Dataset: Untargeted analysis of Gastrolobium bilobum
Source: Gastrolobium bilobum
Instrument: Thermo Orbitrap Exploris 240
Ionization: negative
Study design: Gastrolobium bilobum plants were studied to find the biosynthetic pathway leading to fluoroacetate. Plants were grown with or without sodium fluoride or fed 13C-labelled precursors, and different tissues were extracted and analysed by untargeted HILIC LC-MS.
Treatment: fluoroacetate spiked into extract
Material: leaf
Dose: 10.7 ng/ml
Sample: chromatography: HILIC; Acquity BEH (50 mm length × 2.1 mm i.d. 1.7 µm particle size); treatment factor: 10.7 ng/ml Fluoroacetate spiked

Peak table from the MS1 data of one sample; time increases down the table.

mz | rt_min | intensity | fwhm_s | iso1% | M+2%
143.035 | 1.16 | 7.3e4 | 2 | - | -
131.035 | 1.16 | 6.4e4 | 6 | - | -
188.942 | 1.16 | 5.1e4 | 1 | - | -
281.036 | 1.16 | 4.3e5 | 3 | - | -
254.001 | 1.16 | 1.6e5 | 5 | - | -
291.073 | 1.16 | 8.0e4 | 3 | - | -
203.088 | 1.16 | 4.8e4 | 2 | - | -
407.052 | 1.17 | 1.2e5 | 3 | - | -
342.987 | 1.17 | 9.3e4 | 2 | - | -
68.014 | 1.17 | 6.1e4 | 4 | - | -
190.934 | 1.17 | 6.0e4 | 2 | - | -
235.997 | 1.17 | 6.2e4 | 2 | - | -
437.229 | 1.17 | 6.0e4 | 3 | - | -
290.071 | 1.17 | 3.2e5 | 2 | - | -
129.976 | 1.17 | 7.7e4 | 3 | - | -
226.012 | 1.17 | 6.4e4 | 6 | - | -
191.932 | 1.17 | 5.3e4 | 2 | - | -
187.019 | 1.17 | 4.6e4 | 4 | - | -
439.182 | 1.18 | 1.3e5 | 2 | - | -
196.054 | 1.18 | 6.7e4 | 1 | - | -
289.924 | 1.18 | 6.4e4 | 2 | - | -
162.940 | 1.18 | 5.8e4 | 6 | - | -
321.083 | 1.18 | 8.2e4 | 4 | - | -
168.989 | 1.18 | 7.4e4 | 2 | - | -
391.136 | 1.18 | 1.1e5 | 2 | - | -
325.114 | 1.18 | 3.9e5 | 3 | - | -
68.996 | 1.18 | 7.9e4 | 2 | - | -
275.906 | 1.18 | 6.2e4 | 6 | - | -
347.098 | 1.18 | 5.6e4 | 1 | - | -
147.066 | 1.19 | 3.6e5 | 4 | - | -
253.031 | 1.19 | 2.2e5 | 10 | - | -
393.102 | 1.19 | 8.8e4 | 3 | - | -
325.078 | 1.19 | 1.9e5 | 2 | - | -
185.022 | 1.19 | 1.2e5 | 4 | - | -
449.203 | 1.19 | 1.0e5 | 7 | - | -
456.172 | 1.19 | 9.4e4 | 2 | - | -
326.118 | 1.19 | 5.3e4 | 2 | - | -
102.949 | 1.19 | 1.2e5 | 6 | - | -
328.079 | 1.19 | 1.0e5 | 1 | - | -
149.046 | 1.20 | 3.8e5 | 6 | - | -
212.041 | 1.20 | 1.7e5 | 3 | - | -
315.085 | 1.20 | 9.9e4 | 3 | - | -
263.039 | 1.20 | 9.6e4 | 6 | - | -
68.002 | 1.20 | 1.2e5 | 1 | - | -
248.922 | 1.20 | 9.4e4 | 6 | - | -
192.841 | 1.20 | 5.4e4 | 2 | - | -
586.214 | 1.20 | 5.0e4 | 1 | - | -
466.193 | 1.20 | 1.6e5 | 5 | - | -
343.107 | 1.20 | 1.2e5 | 2 | - | -
316.739 | 1.20 | 6.5e4 | 5 | - | -
325.184 | 1.20 | 5.8e4 | 6 | - | -
129.019 | 1.21 | 5.4e5 | 4 | - | -
496.240 | 1.21 | 1.1e5 | 2 | - | -
259.029 | 1.21 | 5.5e4 | 2 | - | -
146.966 | 1.21 | 5.1e5 | 5 | - | -
213.883 | 1.21 | 7.7e4 | 3 | - | -
569.224 | 1.21 | 5.7e4 | 2 | - | -
243.899 | 1.21 | 3.1e5 | 4 | - | -
207.919 | 1.21 | 2.6e5 | 9 | - | -
186.898 | 1.21 | 1.3e5 | 6 | - | -
124.984 | 1.21 | 1.1e5 | 4 | - | -
503.211 | 1.21 | 1.0e5 | 2 | - | -
168.887 | 1.21 | 1.0e5 | 6 | - | -
215.880 | 1.21 | 8.5e4 | 4 | - | -
240.902 | 1.21 | 8.0e4 | 4 | - | -
146.923 | 1.21 | 8.0e4 | 19 | - | -
188.895 | 1.21 | 5.5e4 | 4 | - | -
195.906 | 1.21 | 4.8e4 | 3 | - | -
163.986 | 1.21 | 4.8e4 | 2 | - | -
425.195 | 1.22 | 1.9e5 | 2 | 23 | -
379.099 | 1.22 | 5.9e4 | 3 | - | -
258.026 | 1.22 | 3.9e5 | 2 | - | -
447.093 | 1.22 | 1.9e5 | 1 | - | -
68.996 | 1.22 | 9.1e4 | 1 | - | -
510.089 | 1.22 | 8.4e4 | 2 | - | -
102.949 | 1.22 | 1.3e5 | 5 | - | -
84.009 | 1.22 | 1.2e5 | 2 | - | -
144.943 | 1.22 | 5.8e4 | 9 | - | -
314.052 | 1.22 | 7.4e4 | 3 | - | -
163.929 | 1.22 | 4.9e4 | 6 | - | -
224.909 | 1.23 | 1.8e5 | 6 | - | -
212.885 | 1.23 | 1.5e5 | 5 | - | -
444.172 | 1.23 | 1.3e5 | 3 | - | -
245.895 | 1.23 | 1.2e5 | 3 | - | -
236.013 | 1.23 | 5.1e4 | 4 | - | -
122.025 | 1.23 | 6.8e4 | 2 | - | -
390.104 | 1.23 | 4.7e4 | 1 | - | -
298.078 | 1.23 | 6.5e4 | 2 | - | -
323.135 | 1.24 | 1.6e5 | 4 | - | -
340.125 | 1.24 | 1.4e5 | 2 | - | -
394.099 | 1.24 | 1.4e5 | 2 | 25 | -
331.104 | 1.24 | 1.1e5 | 2 | - | -
265.877 | 1.24 | 5.0e4 | 3 | - | -
478.157 | 1.24 | 3.1e5 | 2 | 24 | -
377.109 | 1.24 | 2.2e5 | 2 | - | -
461.167 | 1.24 | 1.8e5 | 2 | 27 | -
309.119 | 1.24 | 7.7e4 | 4 | - | -
175.981 | 1.24 | 6.7e4 | 5 | - | -
307.856 | 1.24 | 4.8e4 | 5 | - | -
506.188 | 1.24 | 1.2e5 | 2 | - | -
326.109 | 1.24 | 1.0e5 | 2 | - | -
68.996 | 1.24 | 9.1e4 | 1 | - | -
568.261 | 1.25 | 2.8e5 | 1 | - | -
328.125 | 1.25 | 8.9e4 | 3 | - | -
431.133 | 1.25 | 8.9e4 | 2 | - | -
541.242 | 1.25 | 7.8e4 | 1 | - | -
145.942 | 1.25 | 5.9e4 | 7 | - | -
551.271 | 1.25 | 2.7e5 | 1 | 29 | -
189.932 | 1.25 | 1.3e5 | 9 | - | -
489.198 | 1.25 | 6.3e4 | 3 | - | -
509.149 | 1.25 | 4.9e4 | 1 | - | -
458.152 | 1.25 | 3.8e5 | 2 | 22 | -
192.929 | 1.25 | 1.4e5 | 13 | - | -
451.138 | 1.25 | 6.4e4 | 2 | - | -
547.157 | 1.25 | 5.6e4 | 3 | - | -
153.900 | 1.25 | 4.8e4 | 5 | - | -
93.021 | 1.25 | 1.3e5 | 2 | - | -
68.996 | 1.25 | 9.6e4 | 1 | - | -
569.264 | 1.25 | 8.9e4 | 2 | - | -
236.830 | 1.25 | 5.8e4 | 5 | - | -
188.933 | 1.26 | 1.2e5 | 20 | - | -
311.135 | 1.26 | 7.8e4 | 4 | - | -
376.813 | 1.26 | 6.0e4 | 5 | - | -
189.077 | 1.26 | 1.3e5 | 2 | - | -
501.196 | 1.26 | 6.6e4 | 2 | - | -
188.949 | 1.26 | 4.8e4 | 3 | - | -
439.182 | 1.26 | 1.1e5 | 1 | - | -
227.060 | 1.26 | 8.2e4 | 3 | - | -
281.950 | 1.26 | 5.2e4 | 3 | - | -
197.009 | 1.26 | 5.8e4 | 2 | - | -
171.947 | 1.26 | 4.7e4 | 4 | - | -
456.172 | 1.27 | 1.6e5 | 2 | - | -
68.996 | 1.27 | 1.0e5 | 1 | - | -
82.972 | 1.27 | 5.3e4 | 4 | - | -
227.002 | 1.27 | 5.0e4 | 1 | - | -
437.128 | 1.27 | 3.7e5 | 3 | - | -
487.124 | 1.27 | 6.0e4 | 3 | - | -
179.038 | 1.27 | 5.3e4 | 2 | - | -
359.112 | 1.27 | 3.3e5 | 3 | - | -
161.082 | 1.27 | 1.5e5 | 3 | - | -
361.108 | 1.27 | 1.2e5 | 2 | - | -
191.932 | 1.27 | 7.6e4 | 6 | - | -
226.909 | 1.27 | 6.9e4 | 5 | - | -
423.060 | 1.27 | 4.7e4 | 2 | - | -
161.885 | 1.27 | 5.2e4 | 8 | - | -
118.023 | 1.28 | 9.3e4 | 1 | - | -
438.130 | 1.28 | 7.0e4 | 3 | - | -
352.089 | 1.28 | 5.5e4 | 1 | - | -
305.024 | 1.28 | 4.7e4 | 3 | - | -
146.939 | 1.28 | 6.1e5 | 11 | - | -
362.110 | 1.28 | 6.5e4 | 4 | - | -
441.161 | 1.29 | 2.1e5 | 2 | 25 | -
410.052 | 1.29 | 1.1e5 | 2 | - | -
229.000 | 1.29 | 8.7e4 | 2 | - | -
227.055 | 1.29 | 7.1e4 | 2 | - | -
360.055 | 1.29 | 4.5e5 | 2 | 17 | -
284.932 | 1.29 | 8.3e4 | 3 | - | -
453.198 | 1.29 | 6.2e4 | 2 | - | -
79.018 | 1.29 | 5.1e4 | 2 | - | -
166.994 | 1.29 | 4.6e4 | 1 | - | -
350.073 | 1.30 | 1.9e5 | 2 | - | -
379.100 | 1.30 | 1.4e5 | 3 | - | -
73.030 | 1.30 | 1.2e5 | 2 | - | -
297.046 | 1.30 | 1.1e5 | 2 | - | -
214.918 | 1.30 | 7.7e4 | 2 | - | -
427.182 | 1.30 | 1.0e5 | 2 | - | -
257.947 | 1.30 | 8.7e4 | 2 | - | -
257.028 | 1.30 | 6.2e4 | 1 | - | -
216.915 | 1.30 | 6.2e4 | 2 | - | -
216.944 | 1.30 | 4.9e5 | 3 | 5 | 11
505.229 | 1.30 | 1.9e5 | 1 | 24 | -
155.874 | 1.30 | 1.9e5 | 20 | - | -
362.875 | 1.30 | 1.3e5 | 4 | - | -
291.036 | 1.30 | 1.1e5 | 2 | - | -
288.965 | 1.30 | 8.4e4 | 2 | - | -
208.912 | 1.30 | 7.5e4 | 2 | - | -
201.997 | 1.30 | 7.3e4 | 3 | - | -
491.213 | 1.30 | 6.7e4 | 1 | - | -
519.172 | 1.30 | 6.6e4 | 2 | - | -
274.950 | 1.30 | 5.7e4 | 2 | - | -
172.954 | 1.30 | 5.4e4 | 3 | - | -
301.015 | 1.30 | 1.8e5 | 2 | - | -
244.889 | 1.30 | 5.9e4 | 3 | - | -
279.036 | 1.30 | 5.1e4 | 2 | - | -
132.871 | 1.30 | 4.7e4 | 2 | - | -
356.120 | 1.31 | 1.5e5 | 2 | - | -
461.166 | 1.31 | 1.4e5 | 1 | 32 | -
242.892 | 1.31 | 1.0e5 | 2 | - | -
339.130 | 1.31 | 9.4e4 | 2 | - | -
425.176 | 1.31 | 5.2e4 | 3 | - | -
478.157 | 1.31 | 3.1e5 | 1 | 21 | -
423.179 | 1.31 | 1.8e5 | 2 | - | -
68.996 | 1.31 | 1.1e5 | 2 | - | -
366.857 | 1.31 | 1.1e5 | 10 | - | -
185.007 | 1.31 | 7.4e4 | 3 | - | -
451.138 | 1.31 | 4.6e4 | 1 | - | -
206.915 | 1.31 | 2.3e5 | 3 | - | -
495.147 | 1.31 | 1.1e5 | 2 | - | -
229.000 | 1.31 | 7.8e4 | 2 | - | -
199.942 | 1.31 | 6.2e4 | 2 | - | -
146.035 | 1.31 | 5.4e4 | 4 | - | -
227.003 | 1.31 | 5.3e4 | 3 | - | -
295.031 | 1.31 | 4.2e5 | 4 | 12 | -
91.000 | 1.31 | 3.7e5 | 3 | - | -
59.014 | 1.31 | 2.3e5 | 3 | - | -
288.929 | 1.31 | 7.7e4 | 2 | - | -
231.938 | 1.31 | 6.8e4 | 2 | - | -
259.816 | 1.31 | 6.7e4 | 2 | - | -
231.012 | 1.31 | 5.6e4 | 2 | - | -
315.833 | 1.31 | 5.5e4 | 2 | - | -
180.813 | 1.31 | 5.3e4 | 4 | - | -
261.892 | 1.32 | 1.2e5 | 1 | - | -
254.022 | 1.32 | 1.2e5 | 1 | - | -
195.855 | 1.32 | 6.5e4 | 2 | - | -
269.911 | 1.32 | 6.1e4 | 3 | - | -
381.031 | 1.32 | 5.9e4 | 2 | - | -
197.808 | 1.32 | 5.0e4 | 3 | - | -
189.004 | 1.32 | 3.9e5 | 2 | 9 | -
255.822 | 1.32 | 2.3e5 | 1 | - | -
161.009 | 1.32 | 2.0e5 | 2 | - | -
257.819 | 1.32 | 2.0e5 | 1 | - | -
93.021 | 1.32 | 1.4e5 | 1 | - | -
68.996 | 1.32 | 1.1e5 | 2 | - | -
192.900 | 1.32 | 1.0e5 | 3 | - | -
263.889 | 1.32 | 7.6e4 | 2 | - | -
299.866 | 1.32 | 6.2e4 | 2 | - | -
199.850 | 1.32 | 6.0e4 | 8 | - | -
467.213 | 1.32 | 5.7e4 | 1 | - | -
159.030 | 1.32 | 1.7e5 | 2 | - | -
184.890 | 1.32 | 5.8e4 | 6 | - | -
144.943 | 1.32 | 5.0e4 | 9 | - | -
210.867 | 1.32 | 4.9e4 | 1 | - | -
141.868 | 1.32 | 1.3e5 | 8 | - | -
205.994 | 1.32 | 6.8e4 | 3 | - | -
149.046 | 1.32 | 6.4e4 | 3 | - | -
297.083 | 1.32 | 6.2e4 | 2 | - | -
202.018 | 1.32 | 5.8e4 | 2 | - | -
104.007 | 1.32 | 5.2e4 | 3 | - | -
353.109 | 1.33 | 3.5e5 | 2 | - | -
214.996 | 1.33 | 9.6e4 | 4 | - | -
177.063 | 1.33 | 8.4e4 | 2 | - | -
159.887 | 1.33 | 7.3e4 | 5 | - | -
217.030 | 1.33 | 6.9e4 | 2 | - | -
185.926 | 1.33 | 6.4e4 | 3 | - | -
345.077 | 1.33 | 5.0e4 | 1 | - | -
242.015 | 1.33 | 2.8e5 | 4 | - | -
215.033 | 1.33 | 1.9e5 | 2 | - | -
224.005 | 1.33 | 1.7e5 | 4 | - | -
343.080 | 1.33 | 1.7e5 | 1 | - | -
293.013 | 1.33 | 1.3e5 | 3 | - | -
289.087 | 1.33 | 5.7e4 | 2 | - | -
287.090 | 1.33 | 1.9e5 | 2 | - | -
365.106 | 1.33 | 7.8e4 | 2 | - | -
191.932 | 1.33 | 6.2e4 | 8 | - | -
476.185 | 1.33 | 6.0e4 | 1 | - | -
314.109 | 1.33 | 5.7e5 | 2 | 12 | -
189.077 | 1.33 | 2.5e5 | 2 | - | -
421.096 | 1.33 | 6.9e4 | 2 | - | -
351.057 | 1.33 | 5.2e4 | 2 | - | -
354.112 | 1.33 | 4.8e4 | 2 | - | -
242.052 | 1.34 | 5.9e5 | 2 | 8 | -
297.119 | 1.34 | 3.9e5 | 2 | 17 | -
293.049 | 1.34 | 2.0e5 | 2 | - | -
202.929 | 1.34 | 1.4e5 | 5 | - | -
492.136 | 1.34 | 1.1e5 | 2 | - | -
126.905 | 1.34 | 7.8e4 | 2 | - | -
472.167 | 1.34 | 6.6e4 | 2 | - | -
343.046 | 1.34 | 6.0e4 | 2 | - | -
475.146 | 1.34 | 5.2e4 | 1 | - | -
179.056 | 1.34 | 1.3e5 | 2 | - | -
328.125 | 1.34 | 1.3e5 | 2 | - | -
455.177 | 1.34 | 5.8e4 | 1 | - | -
164.072 | 1.34 | 5.0e4 | 2 | - | -
197.852 | 1.34 | 8.2e4 | 6 | - | -
470.188 | 1.34 | 7.2e4 | 1 | - | -
437.122 | 1.34 | 2.5e5 | 1 | 25 | 39
311.135 | 1.34 | 1.4e5 | 2 | - | -
348.859 | 1.34 | 1.0e5 | 3 | - | -
515.138 | 1.34 | 7.4e4 | 2 | - | -
208.061 | 1.34 | 6.3e4 | 3 | - | -
192.841 | 1.34 | 5.4e4 | 10 | - | -
161.876 | 1.34 | 4.9e4 | 6 | - | -
194.924 | 1.35 | 7.6e4 | 1 | - | -
505.156 | 1.35 | 6.4e4 | 1 | - | -
442.157 | 1.35 | 5.5e4 | 2 | - | -
224.803 | 1.35 | 1.1e5 | 11 | - | -
301.106 | 1.35 | 5.4e4 | 1 | - | -
449.203 | 1.35 | 4.8e4 | 2 | - | -
243.899 | 1.35 | 8.3e4 | 4 | - | -
326.830 | 1.35 | 8.1e4 | 1 | - | -
453.198 | 1.35 | 7.9e4 | 1 | - | -
316.739 | 1.35 | 7.5e4 | 9 | - | -
364.873 | 1.35 | 6.4e4 | 4 | - | -
408.823 | 1.35 | 5.4e4 | 2 | - | -
388.842 | 1.35 | 6.0e4 | 3 | - | -
68.996 | 1.36 | 9.5e4 | 1 | - | -
191.855 | 1.36 | 4.2e5 | 14 | - | -
497.167 | 1.36 | 1.0e5 | 2 | - | -
227.056 | 1.36 | 8.4e4 | 5 | - | -
570.276 | 1.36 | 6.1e4 | 1 | - | -
176.817 | 1.36 | 5.7e4 | 4 | - | -
226.909 | 1.36 | 5.3e4 | 5 | - | -
141.868 | 1.36 | 1.7e5 | 6 | - | -
215.880 | 1.36 | 6.0e4 | 5 | - | -
486.766 | 1.36 | 4.7e4 | 2 | - | -
248.080 | 1.36 | 3.0e5 | 1 | 25 | -
213.883 | 1.36 | 7.4e4 | 1 | - | -
328.089 | 1.36 | 7.1e4 | 1 | - | -
281.950 | 1.36 | 5.5e4 | 7 | - | -
143.865 | 1.37 | 1.3e5 | 5 | - | -
190.888 | 1.37 | 7.8e4 | 4 | - | -
188.895 | 1.37 | 4.9e4 | 5 | - | -
185.866 | 1.37 | 2.5e5 | 14 | - | -
271.921 | 1.37 | 7.6e4 | 6 | - | -
234.939 | 1.37 | 7.1e4 | 1 | - | -
265.851 | 1.37 | 6.9e4 | 5 | - | -
270.915 | 1.37 | 6.9e4 | 2 | - | -
467.214 | 1.37 | 6.5e4 | 1 | - | -
307.856 | 1.37 | 5.8e4 | 6 | - | -
291.940 | 1.37 | 5.7e4 | 1 | - | -
265.877 | 1.37 | 5.2e4 | 3 | - | -
197.890 | 1.37 | 6.2e5 | 4 | - | -
239.900 | 1.37 | 4.8e5 | 2 | 7 | -
232.939 | 1.37 | 3.2e5 | 1 | - | -
261.025 | 1.37 | 2.7e5 | 2 | - | -
249.929 | 1.37 | 2.3e5 | 1 | - | -
199.887 | 1.37 | 2.1e5 | 3 | - | -
111.009 | 1.37 | 1.7e5 | 4 | - | -
268.920 | 1.37 | 1.4e5 | 2 | - | -
126.881 | 1.37 | 1.2e5 | 6 | - | -
188.861 | 1.37 | 1.2e5 | 8 | - | -
358.136 | 1.37 | 6.9e4 | 2 | - | -
154.996 | 1.37 | 6.8e4 | 2 | - | -
159.879 | 1.37 | 6.1e4 | 11 | - | -
171.986 | 1.37 | 6.0e4 | 2 | - | -
225.897 | 1.37 | 6.0e4 | 7 | - | -
428.852 | 1.37 | 5.4e4 | 2 | - | -
341.146 | 1.37 | 5.4e4 | 2 | - | -
245.895 | 1.37 | 4.7e4 | 3 | - | -
155.897 | 1.37 | 4.7e4 | 2 | - | -
266.919 | 1.37 | 1.9e5 | 2 | - | -
274.950 | 1.37 | 1.5e5 | 1 | - | -
349.867 | 1.37 | 1.4e5 | 6 | - | -
153.900 | 1.37 | 1.1e5 | 2 | - | -
178.815 | 1.37 | 1.0e5 | 5 | - | -
517.192 | 1.37 | 9.2e4 | 1 | - | -
225.044 | 1.37 | 9.1e4 | 2 | - | -
186.934 | 1.37 | 8.6e4 | 2 | - | -
128.878 | 1.37 | 7.7e4 | 6 | - | -
241.072 | 1.37 | 7.4e4 | 2 | - | -
232.764 | 1.37 | 5.4e4 | 2 | - | -
278.052 | 1.37 | 5.1e4 | 2 | - | -
144.977 | 1.37 | 5.0e4 | 1 | - | -
184.984 | 1.37 | 4.7e4 | 3 | - | -
212.881 | 1.38 | 4.0e5 | 2 | - | -
172.868 | 1.38 | 3.5e5 | 6 | - | -
224.909 | 1.38 | 2.9e5 | 3 | - | -
222.910 | 1.38 | 2.8e5 | 2 | - | -
210.041 | 1.38 | 1.7e5 | 2 | - | -
300.927 | 1.38 | 8.8e4 | 1 | - | -
378.869 | 1.38 | 7.7e4 | 2 | - | -
441.198 | 1.38 | 7.4e4 | 1 | - | -
267.035 | 1.38 | 5.6e4 | 2 | - | -
176.905 | 1.38 | 5.6e4 | 1 | - | -
337.843 | 1.38 | 5.2e4 | 8 | - | -
475.182 | 1.38 | 3.8e5 | 1 | 23 | -
492.172 | 1.38 | 3.1e5 | 1 | 22 | -
271.005 | 1.38 | 2.2e5 | 2 | - | -
465.154 | 1.38 | 1.0e5 | 1 | - | -
251.930 | 1.38 | 7.1e4 | 1 | - | -
182.999 | 1.38 | 5.5e4 | 2 | - | -
267.848 | 1.38 | 5.3e4 | 6 | - | -
458.188 | 1.38 | 5.2e4 | 1 | - | -
170.871 | 1.38 | 4.3e5 | 6 | - | -
245.053 | 1.38 | 1.5e5 | 1 | - | -
339.130 | 1.38 | 8.6e4 | 2 | - | -
275.880 | 1.38 | 8.1e4 | 4 | - | -
184.907 | 1.38 | 6.8e4 | 1 | - | -
466.193 | 1.38 | 6.6e4 | 3 | - | -
174.865 | 1.38 | 6.2e4 | 3 | - | -
325.862 | 1.38 | 5.8e4 | 4 | - | -
264.921 | 1.38 | 4.9e4 | 1 | - | -
166.833 | 1.38 | 8.4e4 | 5 | - | -
271.030 | 1.38 | 8.3e4 | 1 | - | -
503.177 | 1.38 | 7.2e4 | 2 | - | -
174.013 | 1.38 | 5.1e4 | 4 | - | -
220.032 | 1.39 | 5.2e5 | 1 | - | -
193.013 | 1.39 | 1.3e5 | 1 | - | -
163.929 | 1.39 | 5.6e4 | 2 | - | -
336.859 | 1.39 | 2.3e5 | 8 | - | -
285.909 | 1.39 | 9.0e4 | 5 | - | -
338.859 | 1.39 | 6.3e4 | 9 | - | -
195.010 | 1.39 | 5.9e4 | 1 | - | -
456.172 | 1.39 | 5.2e4 | 1 | - | -
321.904 | 1.39 | 5.9e4 | 8 | - | -
238.858 | 1.39 | 5.0e4 | 2 | - | -
331.932 | 1.39 | 6.0e4 | 7 | - | -
225.024 | 1.39 | 5.5e4 | 2 | - | -
180.813 | 1.39 | 5.1e4 | 3 | - | -
194.924 | 1.40 | 5.7e4 | 4 | - | -
